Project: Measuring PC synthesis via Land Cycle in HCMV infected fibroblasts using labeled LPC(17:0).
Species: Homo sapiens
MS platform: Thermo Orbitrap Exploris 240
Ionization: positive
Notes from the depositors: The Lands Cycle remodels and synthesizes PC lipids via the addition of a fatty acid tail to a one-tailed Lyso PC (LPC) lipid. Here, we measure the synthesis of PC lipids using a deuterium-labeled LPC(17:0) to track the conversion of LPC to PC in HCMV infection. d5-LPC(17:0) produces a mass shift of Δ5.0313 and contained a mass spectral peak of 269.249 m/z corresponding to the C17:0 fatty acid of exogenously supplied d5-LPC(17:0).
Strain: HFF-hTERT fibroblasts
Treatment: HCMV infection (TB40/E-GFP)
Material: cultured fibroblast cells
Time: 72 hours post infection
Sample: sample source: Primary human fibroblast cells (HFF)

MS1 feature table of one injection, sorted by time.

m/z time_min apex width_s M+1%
636.2067 2.34 6.2e5 8 28
664.2380 2.34 4.7e5 15 61
651.0568 2.34 2.6e5 10 -
742.0513 2.34 2.5e5 9 -
550.1704 2.34 1.9e5 17 -
673.0478 2.34 1.8e5 11 -
659.1151 2.34 1.8e5 10 -
228.9649 2.34 1.8e5 11 -
662.0894 2.34 1.6e5 31 -
1001.5872 2.34 1.2e5 14 -
1285.1436 2.34 1.2e5 7 -
624.1695 2.34 1.2e5 22 -
1232.3237 2.34 1.1e5 35 -
1000.5883 2.34 1.1e5 7 -
793.0489 2.34 1.1e5 7 -
752.9929 2.34 1.0e5 7 -
828.9266 2.34 9.8e4 18 -
761.2185 2.36 1.5e5 12 -
363.2317 2.36 1.2e5 16 -
725.0613 2.36 1.2e5 11 -
445.1685 2.36 1.1e5 16 -
1291.1607 2.37 1.9e5 8 -
1260.2207 2.37 1.9e5 9 -
718.0330 2.37 1.3e5 19 -
741.0464 2.37 1.2e5 10 -
686.0981 2.37 8.3e4 6 -
580.1419 2.39 6.5e5 23 -
640.1926 2.39 5.7e5 25 28
1219.2686 2.39 2.9e5 21 -
723.2833 2.39 1.8e5 20 -
555.1255 2.39 1.1e5 15 -
234.1619 2.39 9.8e4 10 -
675.5073 2.40 3.2e5 21 -
368.2412 2.40 3.0e5 16 -
768.9706 2.40 2.4e5 19 -
975.6166 2.40 1.4e5 8 -
324.1885 2.40 1.3e5 6 -
1214.3126 2.40 1.3e5 9 -
767.9770 2.40 1.3e5 19 -
471.1647 2.41 2.3e5 29 -
533.1439 2.41 1.7e5 17 -
824.9321 2.41 1.6e5 19 -
1188.2964 2.41 1.4e5 29 -
466.2585 2.43 9.3e4 23 -
359.0760 2.43 8.8e4 11 -
427.1385 2.44 3.0e5 16 -
444.1652 2.44 2.8e5 27 -
677.2416 2.44 1.6e5 19 -
465.0320 2.44 8.3e4 12 -
624.5265 2.44 7.8e4 7 -
711.0122 2.45 2.4e5 16 -
1191.2156 2.45 2.0e5 13 -
1237.2071 2.45 1.5e5 14 -
478.3162 2.45 1.1e5 34 -
660.1184 2.45 6.4e4 6 -
286.1364 2.45 6.3e4 5 -
766.9738 2.47 2.6e5 21 -
704.0598 2.47 1.9e5 10 -
783.0196 2.47 1.6e5 11 -
875.2569 2.47 1.5e5 36 -
322.1799 2.47 1.2e5 21 -
975.1149 2.47 1.2e5 6 -
769.9736 2.47 1.1e5 13 -
720.0475 2.47 1.1e5 23 -
719.0644 2.48 2.3e5 19 -
826.9293 2.48 1.8e5 19 -
618.0911 2.48 8.2e4 7 -
770.9679 2.50 9.7e4 7 -
986.2081 2.50 9.4e4 12 -
431.1243 2.50 7.5e4 6 -
404.1250 2.51 1.8e5 16 -
735.0901 2.51 6.9e4 4 -
1343.1003 2.52 9.2e4 13 77
834.9435 2.52 7.9e4 15 -
725.0613 2.54 1.4e5 8 -
612.1806 2.54 1.4e5 12 -
317.2263 2.54 8.5e4 17 -
623.1770 2.54 5.8e4 9 -
484.2539 2.55 5.2e5 23 31
732.5458 2.55 4.6e5 15 -
665.2420 2.55 2.4e5 4 -
659.0806 2.55 2.2e5 24 -
431.2192 2.55 1.0e5 15 -
489.2245 2.55 9.5e4 9 -
720.0679 2.55 7.9e4 6 -
395.2065 2.55 6.9e4 23 -
668.1062 2.56 2.4e5 25 -
833.2376 2.56 1.8e5 24 -
609.1792 2.56 6.3e4 9 -
254.2478 2.56 5.8e4 7 -
516.2434 2.58 3.2e5 48 -
536.1652 2.58 1.2e5 16 -
710.0188 2.58 1.2e5 8 -
1291.1593 2.58 1.1e5 10 -
423.2140 2.58 7.5e4 11 -
653.0537 2.58 6.9e4 18 -
617.0962 2.59 1.7e5 26 -
652.0604 2.59 9.1e4 14 -
1396.0415 2.59 6.1e4 5 -
221.1172 2.60 9.7e4 37 -
